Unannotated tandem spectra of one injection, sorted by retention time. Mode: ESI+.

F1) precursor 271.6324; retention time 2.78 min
145.0180/0.14
161.0663/0.25
163.0293/0.34
174.0733/0.21
181.0395/0.21
183.0789/0.24
189.0425/0.19
196.0872/0.14
205.0934/0.19
207.0541/0.51
227.1046/0.37
233.0696/0.32
249.1185/1.00
251.0805/0.53

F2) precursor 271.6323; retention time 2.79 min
145.0177/0.27
161.0652/0.25
163.0277/0.20
181.0382/0.10
183.0773/0.15
189.0461/0.29
196.0865/0.09
205.0915/0.11
207.0549/0.44
218.0990/0.16
227.1054/0.38
233.0703/0.34
249.1186/1.00
251.0789/0.46

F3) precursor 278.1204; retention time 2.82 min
146.0431/0.07
161.0655/0.08
168.0538/0.07
174.0734/0.06
181.0629/0.05
183.0788/0.09
196.0874/0.05
203.0749/0.05
205.0900/0.06
225.0884/0.05
227.1046/0.16
249.1188/0.06
251.0809/0.06
278.1209/1.00

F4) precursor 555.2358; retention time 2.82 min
437.2354/0.06
495.2425/0.18
496.2455/0.03
553.2474/1.00
555.2381/0.35

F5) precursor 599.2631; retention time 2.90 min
481.2637/0.07
539.2681/0.18
540.2725/0.05
597.2729/1.00
599.2654/0.37

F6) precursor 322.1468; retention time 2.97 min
146.0414/0.08
159.0513/0.07
163.0299/0.04
168.0555/0.10
181.0643/0.05
183.0789/0.04
203.0743/0.07
205.0908/0.05
207.0518/0.04
233.0709/0.05
249.1204/0.05
251.0809/0.05
271.1313/0.05
322.1469/1.00

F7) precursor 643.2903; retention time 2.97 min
163.0280/0.01
181.0387/0.01
189.0458/0.02
191.0940/0.01
207.0530/0.01
226.0658/0.01
231.0548/0.01
233.0734/0.02
251.0812/0.02
277.0963/0.03
316.0912/0.01
583.2928/0.03
641.2966/0.09
643.2921/1.00

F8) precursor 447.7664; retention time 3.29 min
89.0605/0.96
133.0859/1.00
144.0782/0.29
166.0904/0.52
177.1115/0.36
188.1025/0.40
210.1152/0.39
221.1369/0.15
232.1309/0.29
425.2256/0.17
428.2680/0.13
439.2530/0.52
439.7539/0.15
440.2522/0.16

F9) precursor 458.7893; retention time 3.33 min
87.0450/0.07
89.0603/1.00
133.0855/0.90
134.0894/0.10
144.0788/0.27
155.0973/0.11
166.0912/0.33
177.1128/0.68
188.1038/0.20
199.1264/0.08
210.1178/0.10
221.1372/0.42
243.1532/0.10
457.2350/0.92

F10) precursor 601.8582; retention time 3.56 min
89.0608/0.83
133.0862/1.00
144.0770/0.23
177.1116/0.47
210.1171/0.17
221.1382/0.23
254.1485/0.18
276.1542/0.20
591.3732/0.21
593.3454/0.95
593.8483/0.54
599.2362/0.25
599.8721/0.20
601.8595/0.91

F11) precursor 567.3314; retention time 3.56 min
89.0612/0.65
102.0672/0.15
103.0391/0.55
124.0794/0.16
133.0848/1.00
155.0998/0.21
166.0911/0.15
175.0975/0.15
177.1102/0.72
221.1408/0.74
235.1284/0.21
243.1526/0.20
265.1634/0.16
565.3289/0.14

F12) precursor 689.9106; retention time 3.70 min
81.0344/0.27
89.0604/0.95
133.0858/1.00
144.0765/0.27
177.1115/0.60
188.1031/0.16
199.1301/0.20
210.1186/0.18
319.1330/0.27
445.1624/0.17
679.9255/0.29
687.4317/0.37
687.9371/0.17
689.9082/0.97

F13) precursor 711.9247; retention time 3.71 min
83.0486/0.18
89.0598/0.46
133.0857/0.81
141.0903/0.13
166.0938/0.32
177.1110/0.42
221.1397/0.16
505.1922/0.12
700.9397/0.13
703.4244/0.15
703.9056/0.19
709.4517/0.16
709.9493/0.14
711.9216/1.00

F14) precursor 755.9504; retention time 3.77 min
89.0599/0.33
131.0873/0.38
133.0860/0.58
155.0718/0.48
177.1081/0.26
193.1000/0.24
210.1182/0.28
243.1468/0.36
265.1491/0.28
451.1937/0.28
747.9401/0.32
753.4750/0.31
753.9780/0.35
755.9552/1.00

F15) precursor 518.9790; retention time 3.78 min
89.0598/0.94
102.0667/0.22
124.0813/0.22
133.0868/1.00
144.0767/0.44
166.0891/0.55
174.0720/0.19
177.1124/0.40
188.1079/0.38
210.1206/0.27
221.1420/0.22
232.1370/0.17
243.1148/0.19
243.1504/0.20

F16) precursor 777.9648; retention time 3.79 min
81.0333/0.46
89.0604/0.28
131.0840/0.33
133.0840/0.39
141.0931/0.29
155.0719/0.46
157.0641/0.27
173.0808/0.49
177.1062/0.43
185.1308/0.34
199.0966/0.28
775.3377/0.34
775.9883/0.37
777.9671/1.00

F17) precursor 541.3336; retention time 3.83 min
80.0547/0.11
89.0609/0.82
133.0856/1.00
144.0780/0.13
146.0942/0.13
155.1001/0.19
166.0895/0.47
177.1126/0.57
188.1021/0.31
199.1212/0.22
210.1162/0.13
221.1408/0.26
265.1659/0.12
309.1854/0.12

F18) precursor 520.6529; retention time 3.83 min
80.0548/0.34
87.0421/0.14
89.0604/1.00
124.0823/0.32
133.0855/0.97
146.0991/0.12
155.1001/0.35
164.1018/0.17
177.1116/0.32
199.1262/0.18
201.1655/0.18
221.1395/0.59
243.1572/0.16
309.1870/0.11

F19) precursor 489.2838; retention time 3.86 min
109.1057/0.08
122.0597/0.09
131.0669/0.08
133.0871/0.13
158.1061/0.08
191.1407/0.11
199.0977/0.09
297.1233/0.12
298.1633/0.11
314.0445/0.09
411.2358/0.09
415.6632/0.11
471.2712/0.09
489.2797/1.00

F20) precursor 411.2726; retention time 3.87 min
80.0537/0.21
109.1065/0.10
146.0898/0.13
155.0641/0.08
159.0784/0.08
171.1174/0.10
204.1600/0.08
215.1425/0.08
299.1629/0.09
316.1281/0.08
348.8369/0.08
383.1158/0.09
409.2211/0.14
411.2723/1.00

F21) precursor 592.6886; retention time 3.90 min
80.0554/0.15
87.0438/0.10
89.0607/0.51
124.0821/0.13
133.0856/1.00
144.0768/0.13
155.1015/0.21
166.0901/0.17
177.1123/0.58
221.1394/0.34
243.1573/0.18
265.1674/0.10
345.1825/0.10
441.2797/0.12

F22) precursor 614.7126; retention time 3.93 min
87.0451/0.28
89.0600/1.00
124.0782/0.18
131.0879/0.18
133.0850/0.80
177.1123/0.70
180.1024/0.18
186.1313/0.16
210.1119/0.22
217.1087/0.16
221.1436/0.25
232.1301/0.16
559.3018/0.15
612.3595/0.24

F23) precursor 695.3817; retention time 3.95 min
111.9674/0.16
115.0749/0.14
125.0590/0.12
133.0885/0.24
153.0525/0.13
155.0697/0.16
159.0806/0.11
201.1077/0.11
254.1491/0.11
498.9855/0.11
600.8756/0.13
613.3520/0.11
678.3114/0.18
695.3753/1.00

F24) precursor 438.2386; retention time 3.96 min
126.0906/0.06
127.0493/0.07
130.0660/1.00
131.0723/0.10
145.1016/0.05
216.1388/0.06
261.1407/0.04
291.1697/0.16
295.1453/0.06
309.1778/0.33
310.1826/0.06
311.1864/0.06
401.3197/0.04
438.2395/0.10

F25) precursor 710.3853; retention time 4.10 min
81.0347/0.24
108.9626/0.13
159.0812/0.22
177.0940/0.23
207.1119/0.13
221.1365/0.14
293.1287/0.25
324.0697/0.15
460.2250/0.48
585.3052/0.40
586.3215/0.14
611.3638/0.15
708.3889/0.15
710.3924/1.00

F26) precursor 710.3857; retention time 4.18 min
133.0819/0.17
155.0667/0.14
293.1272/0.21
321.1527/0.14
365.2049/0.26
379.2627/0.18
460.2247/0.34
461.2313/0.16
585.2615/0.16
585.3126/0.26
673.3786/0.15
708.3250/0.16
708.3669/0.42
710.3913/1.00

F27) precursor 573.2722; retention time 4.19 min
155.0730/0.19
253.1286/0.08
267.1452/0.09
343.2069/0.09
360.1732/0.15
371.1967/0.09
389.2155/0.15
416.2039/0.10
419.2081/0.09
432.1926/0.27
433.1998/0.33
434.2015/0.12
552.3572/0.08
573.2733/1.00

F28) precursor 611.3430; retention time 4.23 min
79.0517/0.06
126.0908/0.06
150.0916/0.46
168.1027/0.52
169.1031/0.10
199.1178/0.06
275.1740/0.21
293.1860/1.00
294.1865/0.21
590.3030/0.11
593.2908/0.07
609.2683/0.06
609.3008/0.06
611.3369/0.88

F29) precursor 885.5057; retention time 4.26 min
81.0346/0.12
83.0476/0.11
95.0486/0.11
145.1018/0.15
155.0686/0.29
159.0696/0.11
343.1675/0.16
509.2433/0.15
510.2636/0.12
635.3534/0.15
760.4282/0.20
883.3776/0.14
883.4861/0.23
885.5120/1.00

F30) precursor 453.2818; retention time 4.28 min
145.1015/0.16
166.0499/0.10
240.1921/0.09
280.1853/0.09
317.1953/0.09
318.7912/0.10
351.2522/0.18
369.2106/0.10
372.1768/0.09
393.2524/0.10
433.1737/0.11
451.2464/0.12
451.3067/0.14
453.2841/1.00

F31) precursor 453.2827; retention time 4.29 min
103.0399/0.06
109.1032/0.10
121.1006/0.06
126.0951/0.06
155.0767/0.06
159.1182/0.07
181.0811/0.07
207.0818/0.08
362.2028/0.06
400.2275/0.06
435.2416/0.07
451.2128/0.08
451.3007/0.10
453.2827/1.00

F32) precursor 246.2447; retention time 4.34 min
86.0956/0.07
124.0868/0.12
187.0884/0.05
190.0895/0.06
202.2198/0.06
228.2315/0.18
246.2421/1.00

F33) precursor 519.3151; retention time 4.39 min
89.0607/0.13
95.0865/0.10
147.1198/0.09
199.1190/0.10
226.1053/0.10
248.9669/0.10
318.1376/0.11
347.1651/0.10
436.2762/0.09
447.2968/0.27
457.1823/0.10
503.3276/0.12
517.3253/0.12
519.3086/1.00

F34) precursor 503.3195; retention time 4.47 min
101.0581/0.10
102.0710/0.10
149.1038/0.11
158.1081/0.09
202.0915/0.10
211.1505/0.09
243.1410/0.21
327.2075/0.13
364.9996/0.11
447.2792/0.09
451.2083/0.09
486.3042/0.12
501.2560/0.12
503.3192/1.00

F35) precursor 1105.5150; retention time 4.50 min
141.0510/0.17
155.0702/1.00
173.0818/0.31
187.0960/0.17
205.1077/0.19
245.0047/0.09
249.1459/0.15
315.1873/0.16
381.1782/0.14
383.1223/0.13
395.1906/0.14
425.2016/0.12
535.1937/0.10
1067.6113/0.11

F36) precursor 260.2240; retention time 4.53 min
116.0725/0.08
147.1185/0.10
168.0500/0.07
173.1146/0.13
198.1846/1.00
199.1862/0.18
215.1043/0.08
218.1609/0.06
218.2121/0.08
225.1920/0.07
242.1465/0.07
242.1875/0.08
250.1240/0.10
260.2251/0.11

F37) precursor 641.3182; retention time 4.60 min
99.0423/0.13
177.1148/0.18
253.1386/0.12
273.1618/0.13
286.1580/0.14
301.1541/0.43
303.1325/0.27
329.1513/0.14
401.1653/0.15
429.1688/0.43
431.1829/0.27
516.2347/1.00
517.2338/0.21
641.3149/0.40

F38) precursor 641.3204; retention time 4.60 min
145.1009/0.10
257.1309/0.14
286.1219/0.10
301.1526/0.30
302.1620/0.12
303.1835/0.10
304.1534/0.10
329.1568/0.10
429.1676/0.14
430.1741/0.16
431.1909/0.20
516.2326/1.00
517.2357/0.40
641.3217/0.62

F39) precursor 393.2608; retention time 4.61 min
81.0363/0.09
109.0643/0.06
135.1120/0.07
221.1431/0.06
226.0504/0.07
239.1829/0.09
267.1661/0.07
284.0357/0.06
317.2722/0.06
329.0125/0.08
353.9711/0.06
358.0116/0.06
375.2693/0.08
393.2596/1.00

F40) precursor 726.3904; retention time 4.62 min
133.0896/0.48
150.1058/0.51
300.8717/0.51
301.1617/0.39
310.1259/0.41
341.2209/0.41
343.1691/0.40
345.1794/0.45
416.2000/1.00
542.2767/0.39
568.2724/0.39
637.3241/0.39
723.4174/0.58
723.4516/0.76

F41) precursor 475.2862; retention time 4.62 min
107.0701/0.11
138.0872/0.09
147.1149/0.11
165.0918/0.14
189.1293/0.11
233.0716/0.09
260.0649/0.11
319.2399/0.11
390.2091/0.09
404.1005/0.09
439.2687/0.11
461.2999/0.09
473.2979/0.17
475.2909/1.00

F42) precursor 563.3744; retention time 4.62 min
89.0620/0.13
133.0875/0.14
147.0608/0.08
156.0649/0.07
168.1115/0.07
183.1307/0.07
187.0979/0.07
191.7712/0.10
198.0983/0.09
294.8342/0.07
303.2122/0.09
325.1798/0.09
561.3502/0.09
563.3803/1.00

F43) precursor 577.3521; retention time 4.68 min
155.0123/0.66
169.1028/0.36
189.1237/0.47
201.1340/0.41
226.1914/0.41
251.1300/0.37
277.1099/0.41
296.1900/0.58
327.2066/0.69
385.0456/0.47
505.3344/1.00
521.3557/0.65
557.3712/0.44
575.4259/0.55

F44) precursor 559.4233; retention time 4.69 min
131.0504/0.22
132.0791/0.41
175.1325/1.00
196.1364/0.21
215.1754/0.24
233.1721/0.64
263.1945/0.21
364.2247/0.20
380.1786/0.20
541.3964/0.95
542.4008/0.32
550.9735/0.22
557.3130/0.28
559.4277/0.62

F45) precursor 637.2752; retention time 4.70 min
155.0116/0.15
167.1082/0.13
229.1305/0.13
311.2277/0.14
311.2572/1.00
312.2639/0.33
346.1872/0.15
383.1829/0.13
589.2990/0.16
618.2571/0.13
630.5714/0.14
635.3323/0.13
635.3809/0.21
637.2755/0.24

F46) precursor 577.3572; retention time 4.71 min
133.0859/0.09
172.0800/0.07
176.0787/0.09
219.1332/0.08
232.1296/0.08
322.8615/0.08
353.1727/0.07
481.8655/0.09
497.2085/0.07
505.3324/0.31
506.3304/0.08
541.3242/0.08
575.3181/0.16
577.3590/1.00

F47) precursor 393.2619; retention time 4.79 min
114.1025/0.05
173.0511/0.05
173.0937/0.06
177.0191/0.05
264.1610/0.08
285.1041/0.05
315.1856/0.05
323.1166/0.05
354.1971/0.05
374.2804/0.05
375.2584/0.10
377.2279/0.07
391.1455/0.06
393.2599/1.00

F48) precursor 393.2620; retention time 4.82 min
86.9042/0.04
113.1292/0.03
117.0895/0.03
147.0807/0.06
182.1075/0.03
214.9731/0.03
234.1653/0.04
314.1543/0.05
333.2517/0.04
355.1366/0.03
369.0133/0.04
375.2015/0.03
391.2177/0.05
393.2639/1.00

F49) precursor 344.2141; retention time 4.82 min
107.0498/0.12
146.0580/0.17
171.1380/0.09
194.1152/0.10
207.0666/0.13
229.1979/0.09
255.7711/0.09
262.8670/0.08
265.2054/0.09
282.1844/0.09
286.2016/0.10
338.1914/0.09
342.1484/0.10
344.2110/1.00

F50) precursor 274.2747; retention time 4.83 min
115.0135/0.10
118.0878/0.07
212.9751/0.08
214.1086/0.11
230.2501/0.07
247.0744/0.08
251.1248/0.07
256.2775/0.05
257.1546/0.06
259.1783/0.06
274.2758/1.00

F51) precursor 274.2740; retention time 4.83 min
81.0719/0.04
88.0746/0.07
146.1028/0.04
240.1750/0.03
241.9177/0.06
247.1427/0.03
252.1646/0.07
256.2674/0.13
258.2694/0.05
261.0952/0.06
267.1671/0.07
274.2756/1.00

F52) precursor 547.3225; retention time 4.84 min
122.0832/0.17
172.9419/0.13
175.1456/0.13
180.0880/0.16
255.1541/0.76
275.1425/0.18
320.1780/0.15
323.2355/0.19
422.2421/1.00
423.2523/0.15
494.0175/0.15
509.2510/0.14
545.3237/0.49
545.4016/0.18

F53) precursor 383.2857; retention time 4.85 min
83.0861/0.03
98.9876/0.03
133.0912/0.06
171.0124/0.03
171.1381/1.00
172.1417/0.10
217.1112/0.04
239.0942/0.03
257.2335/0.04
291.1732/0.04
312.3511/0.04
339.0235/0.05
365.2460/0.11
381.2624/0.03

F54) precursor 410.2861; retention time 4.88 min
133.0923/0.04
171.1391/1.00
172.1429/0.11
173.0551/0.04
173.0900/0.04
173.1441/0.04
190.1283/0.03
197.1501/0.03
211.0092/0.03
254.1044/0.03
285.2226/0.03
315.0957/0.03
355.2636/0.03
394.2946/0.06

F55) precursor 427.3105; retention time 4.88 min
103.0728/0.03
105.0704/0.03
133.0846/0.04
170.9991/0.03
171.1389/1.00
172.1425/0.20
188.0845/0.03
201.1319/0.03
223.1717/0.03
409.2915/0.09
410.2958/0.03
411.3190/0.03
425.2182/0.04
425.2966/0.06

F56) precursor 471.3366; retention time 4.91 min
89.0600/0.04
133.0820/0.02
171.1382/1.00
172.1439/0.08
207.1260/0.04
221.1475/0.03
303.2166/0.03
453.3047/0.17
454.3101/0.08
471.3388/0.04

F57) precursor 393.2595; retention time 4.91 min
98.0733/0.13
113.1296/0.08
133.0985/0.10
155.0730/0.08
215.1037/0.08
227.1274/0.09
309.2625/0.06
331.2233/0.09
356.1005/0.13
356.2880/0.10
361.9864/0.08
373.1999/0.08
391.1475/0.10
393.2585/1.00

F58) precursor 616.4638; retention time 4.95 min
117.0907/0.56
204.9734/0.51
228.9054/0.45
245.9383/0.82
246.9225/0.84
247.9328/0.74
287.9491/0.56
289.9443/0.69
413.9732/0.46
475.9909/0.43
477.9939/0.43
540.0029/0.50
599.4349/0.45
616.4670/1.00

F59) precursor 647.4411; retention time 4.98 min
89.0610/0.15
133.0853/0.19
171.1392/1.00
172.1419/0.16
177.1112/0.10
215.1642/0.06
225.0061/0.05
303.2238/0.05
325.2897/0.05
629.4168/0.11
644.3464/0.06
645.4329/0.05
645.9199/0.05
647.4341/0.18

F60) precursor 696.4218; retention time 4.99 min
124.0806/0.07
141.0693/0.09
162.0668/0.06
213.1130/0.10
240.1360/0.06
311.1299/0.08
393.9710/0.08
441.1893/0.07
443.2261/0.07
555.8180/0.07
588.8474/0.10
689.3076/0.07
691.0559/0.07
696.4260/1.00

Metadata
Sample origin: Homo sapiens
MS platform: maXis
Preparation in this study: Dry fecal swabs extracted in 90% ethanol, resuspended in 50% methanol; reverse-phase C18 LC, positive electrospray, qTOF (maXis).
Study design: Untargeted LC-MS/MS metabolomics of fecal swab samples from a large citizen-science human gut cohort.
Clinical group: healthy
Material: feces
Extract: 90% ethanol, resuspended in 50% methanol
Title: AmericanGut3K dataset
Keywords: Fecal
